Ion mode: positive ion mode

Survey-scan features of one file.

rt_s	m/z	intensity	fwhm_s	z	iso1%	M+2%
877	476.412	6.3e1	8	-	-	-
877	423.349	4.2e1	4	-	-	-
877	379.303	4.2e1	14	-	-	-
877	486.390	3.8e1	3	-	-	-
877	425.376	3.5e1	4	-	-	-
877	572.442	6.1e1	12	-	-	-
877	481.438	5.0e1	13	-	-	-
877	517.441	4.0e1	5	-	-	-
877	377.323	3.5e1	20	-	-	-
878	528.418	8.6e1	11	-	-	-
878	506.463	5.3e1	10	-	-	-
878	496.415	5.1e1	4	-	-	-
878	585.481	3.5e1	6	-	-	-
878	580.573	3.3e1	5	-	-	-
878	572.453	7.7e1	9	-	-	-
878	467.432	4.8e1	8	-	-	-
878	519.453	3.5e1	8	-	-	-
879	560.497	3.1e1	2	-	-	-
879	616.479	5.2e1	6	-	-	-
880	527.430	5.4e1	8	-	-	-
880	443.329	5.2e1	6	-	-	-
880	451.388	5.2e1	4	-	-	-
880	516.447	3.9e1	6	-	-	-
880	428.393	3.9e1	5	-	-	-
880	427.376	5.0e1	9	-	-	-
880	576.545	3.7e1	6	-	-	-
880	557.456	3.5e1	4	-	-	-
880	566.550	3.4e1	5	-	-	-
881	584.469	5.5e1	10	-	-	-
881	422.367	4.8e1	11	-	-	-
881	440.423	4.3e1	9	-	-	-
881	580.564	3.4e1	5	-	-	-
881	790.577	3.3e1	6	-	-	-
881	570.456	1.1e2	20	-	-	-
881	440.357	8.4e1	15	-	-	-
881	512.411	5.7e1	3	-	-	-
881	366.321	5.4e1	10	-	-	-
881	494.461	5.3e1	13	-	-	-
881	608.596	3.1e1	5	-	-	-
882	482.424	1.1e2	8	-	-	-
